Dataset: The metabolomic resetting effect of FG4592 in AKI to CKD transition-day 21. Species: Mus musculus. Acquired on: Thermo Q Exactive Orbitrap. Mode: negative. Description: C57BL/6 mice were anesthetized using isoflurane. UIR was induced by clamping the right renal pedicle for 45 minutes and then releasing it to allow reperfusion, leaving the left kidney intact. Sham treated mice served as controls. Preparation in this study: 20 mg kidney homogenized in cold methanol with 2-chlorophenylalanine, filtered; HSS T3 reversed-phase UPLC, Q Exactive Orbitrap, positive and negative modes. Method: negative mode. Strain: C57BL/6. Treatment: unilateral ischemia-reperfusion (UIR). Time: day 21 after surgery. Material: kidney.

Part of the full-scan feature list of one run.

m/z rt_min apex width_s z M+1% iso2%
285.078 0.94 1.2e5 46 1 18 -
135.894 0.97 1.7e5 13 1 8 -
192.911 0.98 4.6e5 33 - - -
196.903 0.98 3.6e5 33 - - -
173.045 0.98 4.0e4 32 - - -
118.050 0.99 1.9e5 5 - - -
273.892 0.99 7.1e4 14 - - -
137.023 1.01 3.0e5 6 - - -
140.985 1.01 1.1e5 24 - - -
216.853 1.06 2.1e5 34 - - -
217.854 1.06 4.5e4 32 - - -
404.095 1.07 7.4e4 3 - - -
316.891 1.07 5.2e4 12 - - -
123.027 1.07 3.6e4 35 - - -
302.052 1.08 7.9e5 3 1 12 -
419.989 1.08 7.1e5 3 1 21 4
240.051 1.08 1.3e5 3 - - -
424.037 1.08 6.5e4 3 - - -
345.058 1.08 6.4e4 3 - - -
363.069 1.08 5.3e4 3 - - -
342.045 1.08 4.8e4 3 - - -
304.068 1.08 4.3e4 3 - - -
417.994 1.08 3.9e4 3 - - -
286.058 1.08 3.8e4 4 - - -
301.068 1.08 3.7e4 3 - - -
502.015 1.08 3.7e4 3 - - -
382.987 1.08 9.6e4 4 - - -
261.026 1.08 3.5e4 3 - - -
111.019 1.09 7.3e5 3 - - -
127.014 1.09 1.9e5 6 - - -
294.832 1.09 1.2e5 34 - - -
295.832 1.09 4.2e4 34 - - -
112.984 1.10 3.9e5 13 - - -
388.994 1.10 1.4e5 3 - - -
233.030 1.10 1.1e5 3 - - -
487.035 1.10 4.2e4 3 - - -
264.953 1.10 4.0e4 4 - - -
372.971 1.11 3.0e5 3 - - -
369.000 1.11 9.7e4 3 - - -
371.975 1.11 6.9e4 2 - - -
272.935 1.11 6.6e4 3 - - -
273.943 1.11 5.5e4 4 - - -
235.046 1.11 5.1e4 3 - - -
331.958 1.11 3.9e4 3 - - -
205.035 1.13 7.9e5 6 1 8 -
294.994 1.13 6.3e5 4 - - -
338.989 1.13 5.0e5 4 1 8 8
289.068 1.13 5.0e5 5 1 10 -
246.008 1.13 3.0e5 4 - - -
289.998 1.13 2.3e5 4 - - -
196.976 1.13 2.3e5 4 - - -
238.987 1.13 1.9e5 4 - - -
293.998 1.13 1.6e5 4 - - -
271.058 1.13 1.4e5 5 - - -
241.002 1.13 1.1e5 4 - - -
613.047 1.13 7.4e4 5 - - -
226.986 1.13 7.3e4 4 - - -
630.062 1.13 6.1e4 4 - - -
376.101 1.13 6.0e4 4 - - -
303.084 1.13 5.7e4 5 - - -
440.044 1.13 5.3e4 4 - - -
390.116 1.13 4.8e4 4 - - -
459.040 1.13 4.4e4 4 - - -
189.040 1.13 3.8e4 4 - - -
185.954 1.13 3.7e4 4 - - -
492.068 1.13 3.6e4 3 - - -
317.099 1.13 3.3e4 4 - - -
210.991 1.14 7.1e5 5 - - -
175.024 1.14 7.0e5 5 1 8 -
184.954 1.14 5.9e5 4 - - -
290.946 1.14 5.5e5 4 1 12 -
87.007 1.14 5.2e5 21 - - -
121.028 1.14 3.4e5 19 - - -
117.018 1.14 3.2e5 8 - - -
338.997 1.14 2.5e5 4 - - -
631.058 1.14 2.0e5 5 1 37 -
363.034 1.14 1.9e5 5 - - -
157.013 1.14 1.8e5 5 - - -
388.066 1.14 1.3e5 7 - - -
158.992 1.14 1.1e5 4 - - -
353.005 1.14 1.0e5 4 - - -
359.003 1.14 9.2e4 8 - - -
104.042 1.14 8.7e4 43 - - -
154.997 1.14 4.5e4 5 - - -
184.985 1.17 8.7e5 5 - - -
391.033 1.17 4.6e5 8 - - -
112.985 1.17 3.6e5 7 - - -
390.037 1.17 1.2e5 11 - - -
85.028 1.17 1.1e5 8 - - -
272.001 1.19 4.5e5 6 - - -
275.089 1.19 4.4e5 7 - - -
131.034 1.19 3.3e5 11 - - -
521.985 1.19 2.7e5 6 - - -
331.948 1.19 2.5e5 6 - - -
384.985 1.19 9.3e4 6 - - -
131.070 1.19 4.6e4 8 - - -
195.926 1.22 8.1e5 6 - - -
88.987 1.22 7.2e5 4 - - -
316.044 1.22 7.2e5 7 - - -
196.931 1.22 7.1e5 7 - - -
176.916 1.22 6.8e5 6 - - -
98.963 1.22 6.6e5 6 - - -
97.958 1.22 5.5e5 6 - - -
308.063 1.22 4.6e5 6 - - -
406.030 1.22 3.0e5 4 - - -
287.922 1.22 2.6e5 6 - - -
116.982 1.22 2.6e5 6 - - -
236.023 1.22 1.0e5 6 - - -
156.029 1.22 7.7e4 6 - - -
304.983 1.24 6.1e5 4 - - -
168.980 1.24 5.3e5 7 - - -
112.936 1.24 4.0e5 6 - - -
429.029 1.24 3.2e5 6 - - -
207.014 1.24 2.7e5 6 - - -
366.027 1.24 2.5e5 6 - - -
174.040 1.24 2.3e5 14 - - -
204.998 1.24 2.3e5 4 - - -
304.068 1.24 1.7e5 9 - - -
91.002 1.24 1.1e5 43 - - -
296.045 1.26 8.5e5 6 - - -
188.056 1.26 7.7e5 7 - - -
261.073 1.26 7.3e5 7 - - -
272.993 1.26 1.7e5 6 - - -
319.044 1.26 1.5e5 6 - - -
254.982 1.26 1.3e5 4 - - -
274.094 1.26 1.0e5 11 - - -
170.045 1.26 9.2e4 7 - - -
294.030 1.26 8.3e4 4 - - -
98.972 1.29 6.8e5 6 - - -
387.054 1.29 6.0e5 5 - - -
142.974 1.29 4.6e5 8 - - -
415.050 1.29 2.5e5 6 - - -
403.113 1.31 7.4e5 5 - - -
307.079 1.31 6.2e5 5 - - -
114.018 1.31 4.7e5 12 - - -
271.105 1.31 1.9e5 6 - - -
203.067 1.33 8.9e5 5 - - -
385.063 1.33 8.8e5 4 - - -
406.076 1.33 8.4e5 4 - - -
272.055 1.33 5.2e5 7 - - -
239.034 1.33 4.7e5 5 - - -
185.056 1.33 3.9e5 5 - - -
92.673 1.33 3.7e5 5 - - -
274.105 1.33 3.2e5 5 - - -
173.056 1.33 3.1e5 5 - - -
141.018 1.33 9.2e4 13 - - -
231.009 1.35 8.5e5 5 - - -
395.065 1.35 7.8e5 5 1 18 -
202.071 1.35 6.7e5 7 - - -
267.072 1.35 6.5e5 5 - - -
85.028 1.35 5.8e5 5 - - -
159.029 1.35 5.7e5 4 - - -
116.070 1.35 4.9e5 9 - - -
104.034 1.35 4.2e5 11 - - -
260.089 1.35 3.7e5 5 - - -
457.102 1.35 3.6e5 5 - - -
367.069 1.35 3.0e5 5 - - -
184.061 1.35 2.4e5 5 - - -
314.019 1.35 1.5e5 8 - - -
204.051 1.35 1.2e5 11 - - -
162.040 1.38 8.7e5 5 - - -
142.050 1.38 6.5e5 19 - - -
282.066 1.38 4.7e5 7 - - -
290.089 1.38 4.6e5 5 - - -
200.055 1.38 3.8e5 9 - - -
140.985 1.38 3.5e5 4 - - -
217.046 1.38 3.4e5 6 - - -
306.052 1.38 3.2e5 5 - - -
223.046 1.38 2.4e5 9 - - -
261.029 1.38 2.2e5 6 - - -
196.028 1.38 2.0e5 7 - - -
138.018 1.38 1.3e5 15 - - -
152.034 1.38 1.0e5 14 - - -
114.055 1.38 9.9e4 11 - - -
234.062 1.38 9.5e4 8 - - -
211.001 1.38 9.5e4 9 - - -
158.081 1.40 5.5e5 16 - - -
145.049 1.40 3.2e5 10 - - -
102.018 1.40 3.0e5 9 - - -
178.050 1.40 2.0e5 10 - - -
153.018 1.40 1.8e5 7 - - -
180.066 1.40 1.7e5 14 - - -
173.081 1.40 1.4e5 9 - - -
288.995 1.42 6.6e5 5 - - -
192.051 1.42 6.4e5 4 - - -
185.021 1.44 7.2e5 4 - - -
142.011 1.44 4.7e5 5 - - -
283.104 1.44 4.4e5 8 - - -
280.104 1.46 8.0e5 4 - - -
172.985 1.46 7.7e5 7 - - -
239.077 1.46 7.6e5 5 - - -
304.065 1.46 7.5e5 5 - - -
127.050 1.46 7.5e5 5 - - -
308.043 1.46 6.0e5 4 - - -
307.152 1.46 5.9e5 15 - - -
307.998 1.46 5.5e5 5 - - -
229.081 1.46 5.2e5 6 - - -
359.918 1.46 4.2e5 5 - - -
104.952 1.46 3.5e5 7 - - -
308.961 1.46 3.4e5 7 - - -
297.011 1.46 3.1e5 8 - - -
360.975 1.46 2.9e5 7 - - -
240.973 1.46 1.6e5 5 - - -
168.027 1.46 8.6e4 11 - - -
202.012 1.48 8.7e5 4 - - -
479.920 1.48 7.7e5 5 - - -
256.050 1.48 7.4e5 7 - - -
238.932 1.48 3.8e5 7 - - -
199.069 1.48 3.6e5 7 - - -
164.956 1.48 2.8e5 15 - - -
281.074 1.48 2.8e5 7 - - -
306.919 1.48 2.4e5 8 - - -
169.011 1.48 2.4e5 6 - - -
325.162 1.48 2.2e5 11 - - -
170.943 1.48 1.5e5 8 - - -
270.901 1.48 1.0e5 9 - - -
184.033 1.50 8.8e5 4 - - -
486.870 1.50 7.9e5 5 - - -
520.911 1.50 7.8e5 6 - - -
171.027 1.50 7.5e5 8 - - -
293.050 1.50 7.1e5 6 - - -
570.832 1.50 6.5e5 5 - - -
590.836 1.50 4.7e5 5 - - -
146.081 1.50 4.7e5 5 - - -
588.899 1.50 4.6e5 6 - - -
264.109 1.50 3.7e5 10 - - -
198.945 1.50 3.6e5 5 - - -
173.008 1.50 3.3e5 4 - - -
254.906 1.50 2.6e5 5 - - -
187.072 1.50 2.0e5 7 - - -
322.893 1.50 2.0e5 7 - - -
227.077 1.50 1.8e5 7 - - -
240.929 1.50 1.6e5 6 - - -
293.136 1.50 1.5e5 12 - - -
254.927 1.50 1.2e5 7 - - -
162.076 1.53 7.9e5 6 - - -
207.051 1.53 7.2e5 15 - - -
212.920 1.53 6.6e5 5 - - -
296.883 1.53 6.5e5 7 - - -
282.907 1.53 5.6e5 5 - - -
448.832 1.53 5.6e5 5 - - -
388.889 1.53 5.3e5 7 - - -
434.856 1.53 4.9e5 5 - - -
606.810 1.53 4.8e5 5 - - -
372.915 1.53 4.5e5 5 - - -
288.954 1.53 4.4e5 8 - - -
538.823 1.53 4.3e5 5 - - -
220.965 1.53 4.3e5 8 - - -
247.063 1.53 4.2e5 10 - - -
366.868 1.53 4.0e5 5 - - -
522.848 1.53 3.7e5 5 - - -
218.103 1.53 3.2e5 5 - - -
229.059 1.53 3.2e5 5 - - -
440.903 1.53 2.8e5 7 - - -
152.977 1.53 1.5e5 10 - - -
84.989 1.53 1.4e5 4 - - -
438.887 1.53 1.3e5 5 - - -
309.080 1.55 7.9e5 6 - - -
277.074 1.55 7.2e5 6 - - -
304.928 1.55 6.0e5 7 - - -
393.042 1.55 5.8e5 4 - - -
320.901 1.55 4.7e5 7 - - -
377.067 1.55 4.5e5 4 - - -
456.877 1.55 4.1e5 5 - - -
236.939 1.55 3.9e5 7 - - -
622.784 1.55 3.5e5 5 - - -
221.066 1.55 3.2e5 7 - - -
472.850 1.55 3.2e5 5 - - -
409.015 1.55 3.2e5 4 - - -
386.131 1.55 2.5e5 4 - - -
252.914 1.55 1.4e5 6 - - -
180.033 1.57 8.9e5 6 - - -
325.054 1.57 4.9e5 6 - - -
204.087 1.57 3.0e5 10 - - -
337.095 1.57 3.0e5 7 - - -
176.043 1.57 2.5e5 4 - - -
307.114 1.60 9.0e5 6 - - -
166.017 1.60 8.6e5 6 - - -
238.023 1.60 7.0e5 6 - - -
320.116 1.60 4.3e5 5 - - -
155.058 1.60 3.8e5 6 - - -
137.034 1.60 3.6e5 7 - - -
189.087 1.60 3.4e5 5 - - -
124.039 1.60 3.3e5 27 - - -
294.120 1.60 3.0e5 6 - - -
202.108 1.60 2.3e5 5 - - -
156.077 1.60 2.2e5 9 - - -
174.101 1.60 2.2e5 7 - - -
334.126 1.60 2.1e5 6 - - -
176.092 1.60 1.9e5 6 - - -
260.021 1.60 1.6e5 7 - - -
231.063 1.60 1.2e5 7 - - -
211.082 1.60 8.4e4 7 - - -
180.930 1.60 7.3e4 9 - - -
189.057 1.62 8.6e5 5 - - -
312.131 1.62 5.6e5 5 - - -
122.023 1.62 5.0e5 53 - - -
144.065 1.62 4.7e5 36 - - -
377.168 1.62 4.4e5 5 - - -
415.140 1.62 3.3e5 7 - - -
217.083 1.62 3.1e5 6 - - -
147.065 1.62 2.5e5 15 - - -
362.158 1.62 2.1e5 9 - - -
217.052 1.62 1.6e5 9 - - -
234.062 1.62 1.5e5 6 - - -
245.126 1.62 1.1e5 6 - - -
218.067 1.62 1.1e5 9 - - -
140.011 1.62 1.0e5 15 - - -
277.141 1.62 9.4e4 14 - - -
364.173 1.62 8.5e4 8 - - -
173.099 1.62 6.2e4 13 - - -
147.029 1.65 7.3e5 8 - - -
258.057 1.65 7.2e5 6 - - -
252.120 1.65 6.1e5 6 - - -
316.115 1.65 5.3e5 8 1 12 -
335.158 1.65 5.0e5 8 1 14 -
91.002 1.65 4.8e5 9 - - -
133.049 1.65 4.6e5 6 - - -
203.103 1.65 4.5e5 5 - - -
339.141 1.65 4.4e5 6 - - -
159.076 1.65 4.3e5 5 - - -
260.072 1.65 3.2e5 5 - - -
255.988 1.65 3.1e5 8 - - -
380.138 1.65 2.6e5 6 - - -
378.122 1.65 2.6e5 6 - - -
325.126 1.65 2.5e5 5 - - -
323.038 1.65 2.2e5 6 - - -
210.098 1.65 2.1e5 8 - - -
410.148 1.65 1.8e5 8 - - -
206.114 1.65 1.8e5 6 - - -
357.105 1.65 1.8e5 6 - - -
174.040 1.65 1.6e5 5 - - -
381.152 1.65 1.4e5 6 - - -
227.103 1.65 1.2e5 11 - - -
366.189 1.65 1.1e5 9 - - -
173.081 1.65 1.1e5 15 - - -
308.099 1.65 9.2e4 15 - - -
102.055 1.65 7.8e4 9 - - -
374.031 1.65 5.2e4 8 - - -
196.072 1.67 7.5e5 5 - - -
230.997 1.67 6.2e5 6 - - -
171.077 1.67 5.0e5 8 - - -
232.046 1.67 4.0e5 8 - - -
387.115 1.67 3.7e5 6 - - -
169.061 1.67 2.0e5 5 - - -
341.157 1.67 2.0e5 9 - - -
158.045 1.67 1.9e5 9 - - -
207.062 1.67 1.9e5 5 - - -
164.056 1.67 1.6e5 13 - - -
711.222 1.67 1.5e5 9 - - -
198.077 1.67 1.4e5 5 - - -
284.126 1.67 1.2e5 6 - - -
372.035 1.67 1.1e5 8 - - -
327.141 1.67 1.1e5 8 - - -
365.120 1.67 1.0e5 6 - - -
145.013 1.67 8.8e4 17 - - -
305.147 1.67 8.2e4 6 - - -
216.051 1.67 7.8e4 9 - - -
287.137 1.67 7.4e4 6 - - -
368.204 1.67 6.7e4 9 - - -
286.105 1.67 6.6e4 8 - - -
228.064 1.67 5.9e4 12 - - -
368.157 1.70 6.8e5 6 - - -
366.141 1.70 6.8e5 5 - - -
127.039 1.70 4.5e5 6 - - -
172.024 1.70 4.2e5 8 - - -
133.013 1.70 2.1e5 8 - - -
299.099 1.70 1.3e5 11 - - -
183.077 1.70 1.3e5 5 - - -
665.216 1.70 1.3e5 6 - - -
112.987 1.70 1.2e5 12 - - -
276.073 1.70 8.1e4 5 - - -
397.183 1.70 6.6e4 8 - - -
118.040 1.70 3.7e4 34 - - -
178.061 1.73 3.5e5 6 - - -
127.013 1.73 3.5e5 11 - - -
283.142 1.73 3.2e5 5 - - -
187.119 1.73 2.8e5 9 - - -
256.130 1.73 1.5e5 5 - - -
348.141 1.73 1.1e5 9 - - -
246.075 1.73 9.0e4 8 - - -
238.130 1.73 8.3e4 6 - - -
345.215 1.73 6.1e4 9 - - -
112.014 1.73 6.0e4 56 - - -
192.087 1.73 4.9e4 6 - - -
189.040 1.73 4.3e4 12 - - -
193.071 1.75 8.8e5 6 - - -
221.066 1.75 3.1e5 8 - - -
172.061 1.75 2.7e5 11 - - -
144.029 1.75 2.3e5 11 - - -
175.060 1.75 1.9e5 9 - - -
305.136 1.75 1.8e5 8 - - -
155.081 1.75 1.0e5 6 - - -
214.108 1.75 5.3e4 11 - - -
287.166 1.75 3.8e4 23 - - -
324.076 1.78 7.3e5 6 - - -
162.022 1.78 5.9e5 6 - - -
287.089 1.78 4.5e5 6 - - -
159.065 1.78 4.0e5 8 - - -
549.169 1.78 3.8e5 12 - - -
